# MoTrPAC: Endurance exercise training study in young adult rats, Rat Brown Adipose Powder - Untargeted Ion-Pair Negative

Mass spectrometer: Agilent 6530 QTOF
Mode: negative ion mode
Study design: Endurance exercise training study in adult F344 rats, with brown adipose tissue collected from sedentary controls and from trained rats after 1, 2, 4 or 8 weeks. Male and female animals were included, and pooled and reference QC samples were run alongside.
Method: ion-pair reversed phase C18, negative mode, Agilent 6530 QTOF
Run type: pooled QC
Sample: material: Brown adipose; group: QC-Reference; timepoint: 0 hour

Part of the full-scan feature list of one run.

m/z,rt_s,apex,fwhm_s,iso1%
1081.718,820,9.0e3,56,-
277.181,821,5.2e4,6,22
362.159,821,8.0e3,4,-
996.741,822,1.0e4,47,-
537.343,825,1.0e4,5,43
542.334,826,9.3e5,5,33
539.359,826,5.3e5,5,34
838.542,826,9.3e3,5,48
146.966,827,2.9e4,79,-
1019.702,827,1.2e4,5,81
287.122,833,1.1e4,4,13
982.992,834,5.7e5,4,21
980.016,834,2.4e5,4,24
59.014,835,2.1e4,10,-
367.213,835,1.7e4,5,21
486.876,838,1.5e4,81,-
411.250,838,9.4e3,5,-
401.899,840,1.3e4,75,-
996.740,840,1.2e4,14,-
656.831,841,1.6e4,69,-
470.262,841,1.5e4,18,-
911.763,841,1.4e4,14,-
1166.694,841,8.7e3,13,-
326.183,844,1.0e5,7,-
741.785,844,1.5e4,7,-
1166.658,844,9.6e3,7,-
826.759,846,1.6e4,7,-
571.835,846,1.6e4,7,-
656.810,846,1.4e4,7,-
911.734,846,1.3e4,7,-
146.960,847,2.5e4,38,-
130.940,848,1.2e4,46,-
1166.642,848,1.0e4,18,-
327.186,849,1.6e4,7,21
486.854,851,1.5e4,19,-
656.801,852,1.5e4,19,-
996.695,852,1.2e4,17,11
741.774,854,1.6e4,18,-
911.721,854,1.3e4,18,8
1081.668,854,1.1e4,18,14
553.276,854,1.0e4,5,38
826.748,855,1.4e4,18,-
265.137,863,9.3e4,5,15
529.329,864,1.6e4,5,28
350.110,864,9.8e3,5,-
567.294,864,8.5e3,5,40
561.335,865,5.5e4,9,34
309.141,865,8.6e3,13,-
382.116,866,4.6e4,9,19
872.195,867,1.1e4,7,37
976.941,867,9.1e3,12,-
957.167,867,8.6e3,7,43
297.142,868,4.7e5,9,18
467.090,868,2.8e4,9,20
552.064,868,2.7e4,9,21
637.038,868,2.3e4,10,24
722.012,868,1.8e4,10,26
806.986,868,1.5e4,11,28
787.218,868,1.3e4,7,35
891.963,868,1.1e4,11,30
617.272,868,1.1e4,8,55
702.246,868,1.1e4,8,31
595.290,868,9.4e3,7,-
205.153,872,2.1e4,5,15
388.231,873,8.1e3,4,-
581.314,874,1.0e4,5,37
990.964,876,8.4e3,19,-
736.035,877,1.7e4,15,25
821.010,877,1.4e4,12,-
905.987,877,9.8e3,17,-
566.085,878,3.3e4,12,-
311.160,879,1.2e6,8,20
575.356,879,1.2e5,8,35
396.134,879,1.0e5,8,-
481.109,879,4.4e4,8,-
623.325,879,3.7e4,8,39
645.308,879,3.6e4,9,38
815.257,879,2.0e4,8,-
730.282,879,2.0e4,12,46
900.231,879,1.5e4,8,41
824.530,879,1.1e4,7,56
985.206,879,1.1e4,8,44
301.157,880,5.1e4,6,23
361.176,880,4.6e4,7,26
651.059,880,2.5e4,9,-
1070.186,880,8.1e3,10,46
421.215,881,1.3e5,5,22
353.191,881,1.6e4,5,-
393.162,881,1.1e4,10,28
397.140,882,2.3e4,9,-
199.166,882,1.4e4,4,-
482.114,883,8.5e3,12,-
982.973,884,1.5e4,7,-
397.219,884,8.5e3,4,-
620.279,886,1.1e4,5,23
567.342,886,9.8e3,6,53
741.793,886,8.6e3,5,-
486.866,887,1.0e4,7,-
571.842,887,1.0e4,7,-
656.818,887,9.4e3,5,-
826.767,887,8.0e3,6,-
544.267,889,1.4e4,5,39
325.185,892,7.9e5,11,32
589.389,892,7.8e4,11,37
410.162,892,7.1e4,11,21
293.179,892,5.4e4,5,18
500.278,892,4.1e4,6,-
651.376,892,1.8e4,10,-
602.347,892,1.7e4,5,-
555.305,892,1.7e4,7,32
386.237,892,1.2e4,4,26
407.187,892,9.9e3,11,25
496.143,892,8.2e3,11,36
557.385,892,8.1e3,5,29
585.256,892,8.0e3,5,41
581.321,894,4.8e4,6,33
578.346,894,1.9e4,6,42
666.299,894,9.5e3,4,-
844.516,894,8.8e3,6,63
835.049,895,1.2e4,11,25
920.028,895,8.5e3,11,30
495.140,896,3.4e4,11,-
580.117,896,2.8e4,11,-
665.095,896,2.1e4,11,-
673.357,896,1.9e4,11,39
750.072,896,1.6e4,11,25
843.313,896,1.2e4,11,39
758.336,896,1.1e4,11,42
928.290,896,9.9e3,11,46
652.378,896,8.6e3,10,-
629.321,897,1.7e4,5,39
626.347,897,8.9e3,5,43
868.518,898,1.6e4,5,61
953.495,898,8.6e3,5,48
605.322,899,1.8e5,5,32
602.347,899,7.4e4,5,37
500.278,899,5.4e4,5,27
860.254,899,1.9e4,5,26
945.232,899,1.2e4,5,30
585.256,899,1.1e4,5,-
1030.209,899,8.1e3,5,41
690.298,900,2.6e4,5,34
775.276,900,1.5e4,5,44
718.417,901,3.1e4,5,43
571.291,901,1.1e4,5,-
543.306,901,8.6e3,6,-
1124.653,901,8.6e3,5,67
751.276,902,1.9e4,6,39
476.278,902,1.8e4,5,28
581.321,903,2.9e5,6,29
578.347,903,1.3e5,5,31
666.298,903,4.2e4,6,29
836.253,903,2.5e4,6,32
921.230,903,1.7e4,6,35
1100.652,903,1.6e4,5,71
1006.208,903,1.1e4,7,43
1185.631,903,8.9e3,5,61
1091.185,903,8.0e3,7,40
362.237,904,2.1e4,5,21
858.531,904,1.2e4,4,49
339.200,905,2.3e5,11,20
424.178,905,2.1e4,12,27
603.405,905,2.0e4,12,38
337.205,905,1.7e4,5,19
698.287,906,1.3e5,5,35
695.312,906,9.9e4,4,38
679.111,906,9.5e3,12,28
594.133,906,9.2e3,13,29
509.156,907,1.2e4,12,23
307.195,907,1.1e4,5,16
595.386,908,2.5e4,5,34
557.322,909,1.2e5,6,27
554.347,909,4.8e4,6,30
642.300,909,1.8e4,6,32
812.255,909,1.6e4,6,29
727.277,909,1.4e4,6,34
897.232,909,1.1e4,6,-
982.210,909,8.9e3,6,31
522.285,910,1.4e4,5,33
388.253,911,2.4e4,5,25
381.232,911,1.3e4,5,-
486.876,911,1.2e4,14,-
741.809,912,1.1e4,13,-
301.217,914,4.8e4,5,20
527.337,914,2.0e4,5,29
607.336,914,2.0e4,5,31
524.318,914,1.3e4,5,29
571.854,914,1.3e4,14,-
656.832,914,1.1e4,14,-
255.233,914,1.0e4,8,19
425.258,914,8.6e3,5,24
549.320,914,8.2e3,5,32
583.336,915,3.0e4,5,32
478.293,915,9.0e3,6,27
604.362,915,8.4e3,5,37
544.327,916,2.5e4,5,37
580.361,916,1.3e4,5,-
277.218,918,2.1e5,5,22
772.550,918,4.0e4,5,41
452.279,918,3.7e4,6,25
362.196,918,1.4e4,6,20
359.221,918,1.4e4,5,27
947.611,918,8.9e3,5,48
557.322,919,7.2e5,7,28
554.348,919,4.9e5,6,28
1052.654,919,1.2e5,5,55
642.299,919,6.7e4,8,31
1137.632,919,4.3e4,5,58
639.325,919,2.2e4,7,30
636.350,919,2.0e4,6,32
1049.679,919,1.6e4,5,55
480.310,919,1.1e4,6,-
227.202,920,1.1e5,5,13
722.535,920,1.9e4,5,38
312.177,920,1.1e4,4,-
309.205,920,9.3e3,4,20
146.966,921,6.4e4,44,-
812.254,921,3.6e4,10,32
727.276,921,2.9e4,9,32
897.231,922,2.4e4,11,29
982.208,922,1.7e4,10,30
413.291,922,1.5e4,5,24
1067.186,922,1.4e4,10,33
550.335,922,8.8e3,6,29
1152.164,922,8.6e3,7,39
321.210,923,2.0e4,5,22
478.294,925,3.4e4,6,33
1078.668,925,8.4e3,6,62
583.336,926,1.7e5,6,30
580.362,926,7.4e4,6,34
668.313,926,2.7e4,7,31
753.291,926,1.5e4,7,35
838.268,927,2.0e4,7,32
923.246,927,1.4e4,8,35
1008.223,927,1.1e4,7,37
1093.199,927,8.5e3,8,34
253.217,928,2.1e5,6,19
338.195,928,1.6e4,7,-
335.220,928,1.5e4,6,25
395.248,928,9.5e3,5,20
327.233,930,2.0e5,5,25
412.210,930,1.9e4,5,24
413.291,930,1.1e4,5,-
409.236,930,1.1e4,5,29
982.993,932,5.2e5,3,24
980.017,932,2.1e5,3,21
599.320,932,8.7e4,5,29
684.298,932,1.9e4,5,34
769.275,932,9.0e3,5,39
436.283,933,3.6e4,6,29
241.217,933,1.0e4,6,-
521.260,933,8.9e3,6,23
385.236,935,3.3e4,5,25
541.326,935,1.0e4,6,38
303.233,936,5.7e5,5,24
388.211,936,5.3e4,5,21
473.283,936,4.2e4,5,30
629.455,936,1.7e4,5,51
607.473,936,1.3e4,5,50
524.299,937,3.0e4,5,29
390.269,938,1.4e4,5,24
609.277,938,8.8e3,5,30
571.337,939,2.1e4,7,27
568.361,939,9.5e3,7,38
462.299,940,2.4e4,6,23
279.233,941,2.7e6,6,20
559.473,941,1.6e5,5,39
364.211,941,1.2e5,6,22
581.455,941,1.1e5,6,40
361.236,941,1.0e5,6,25
663.459,941,1.7e4,5,45
446.214,941,1.6e4,6,26
241.217,941,1.4e4,6,17
666.433,941,1.3e4,5,36
461.144,941,1.2e4,7,26
883.677,941,1.1e4,4,69
449.188,941,1.0e4,6,24
443.240,942,1.0e4,6,30
329.249,946,1.9e5,5,23
414.227,946,1.3e4,6,28
543.342,946,1.3e4,7,30
411.252,946,1.1e4,6,26
755.308,947,1.5e4,7,37
585.353,948,1.0e5,7,28
582.378,948,3.8e4,6,32
670.329,948,2.0e4,7,29
840.285,948,1.6e4,6,34
925.263,948,1.1e4,7,40
1010.240,948,9.9e3,7,28
267.233,949,2.4e4,6,21
415.307,949,1.4e4,6,38
59.015,951,1.5e4,8,-
389.302,952,1.2e4,4,31
569.358,952,8.3e3,7,38
571.854,953,1.7e4,33,-
741.809,953,1.7e4,31,-
911.764,953,1.4e4,30,-
656.831,954,1.9e4,31,5
486.876,954,1.6e4,33,-
996.742,954,1.4e4,30,-
401.899,954,1.3e4,34,-
1081.719,954,1.3e4,25,9
1166.696,954,1.0e4,29,-
826.787,955,1.6e4,30,-
305.249,956,7.9e4,5,25
820.220,957,8.1e3,5,36
480.309,958,9.8e4,5,28
565.287,958,2.0e4,5,26
650.265,958,1.2e4,5,31
735.242,958,9.3e3,5,37
415.307,959,1.1e4,5,24
1003.673,960,1.2e4,5,49
585.353,961,6.5e5,7,29
582.378,961,4.3e5,6,30
670.330,961,7.5e4,8,30
1108.716,961,6.6e4,6,54
755.308,961,3.4e4,11,33
1193.693,961,2.6e4,6,65
667.356,961,2.3e4,7,32
664.381,961,1.9e4,6,32
1105.741,961,1.1e4,4,60
840.286,963,4.3e4,13,31
925.263,963,3.0e4,13,32
778.598,964,8.6e4,6,42
1010.240,964,2.0e4,14,33
419.240,964,1.1e4,6,24
863.575,964,1.0e4,6,38
860.601,964,8.9e3,6,67
255.234,965,2.1e6,6,17
511.474,965,1.7e5,5,34
337.237,965,8.8e4,6,21
340.211,965,8.4e4,6,22
533.456,965,6.5e4,6,39
1095.218,965,1.7e4,14,32
422.214,965,1.4e4,6,19
1180.196,965,1.2e4,14,35
615.459,965,1.2e4,6,36
437.145,965,1.0e4,7,19
331.265,972,1.8e5,6,24
635.502,972,1.7e4,5,52
804.613,972,1.4e4,7,52
463.160,972,1.2e4,8,24
416.242,972,9.9e3,6,27
281.249,973,2.9e6,6,19
563.505,973,2.2e5,6,42
366.226,973,1.2e5,7,20
585.486,973,1.0e5,6,40
363.252,973,9.7e4,6,23
448.229,973,1.7e4,7,25
667.490,973,1.5e4,6,45
445.255,973,1.2e4,7,20
670.463,973,1.1e4,6,44
451.204,973,9.2e3,8,22
464.315,978,4.5e4,6,22
549.293,978,1.1e4,6,26
269.249,981,2.7e4,6,20
1081.719,985,1.5e4,65,-
445.369,985,1.5e4,6,29
599.368,986,8.1e3,8,45
307.264,987,1.1e5,6,23
389.267,987,8.2e3,5,23
470.261,988,2.7e4,8,37
1166.697,989,1.3e4,64,10
826.787,991,1.8e4,75,-
269.249,992,4.1e4,6,18
978.594,993,5.2e4,6,64
915.598,993,2.7e4,5,66
741.809,995,2.1e4,77,7
911.764,995,1.7e4,77,-
656.832,997,2.0e4,86,-
996.742,997,1.7e4,68,-
295.264,999,1.3e4,7,25
401.899,1003,1.5e4,79,-
417.323,1005,1.1e4,6,29
614.354,1010,8.5e4,7,38
551.359,1010,5.3e4,7,37
636.336,1010,1.9e4,7,40
721.314,1010,1.2e4,7,33
283.264,1011,2.8e4,7,20
806.291,1011,1.1e4,7,31
640.371,1016,1.6e4,7,40
577.375,1016,1.0e4,8,48
465.176,1023,8.1e3,8,23
283.265,1024,1.2e6,6,19
567.536,1024,7.1e4,6,38
368.242,1024,6.3e4,8,24
365.268,1024,6.0e4,8,24
589.518,1024,3.7e4,6,44
951.897,1024,3.0e4,8,76
450.245,1024,1.1e4,7,25
309.281,1030,2.5e5,6,22
394.258,1030,1.6e4,7,27
391.284,1030,1.5e4,7,28
977.914,1030,1.2e4,7,74
982.992,1031,6.6e5,3,22
980.017,1031,2.6e5,3,21
409.312,1036,9.1e3,7,37
885.609,1037,9.4e3,6,-
463.289,1038,8.7e3,7,33
297.280,1045,1.3e4,6,19
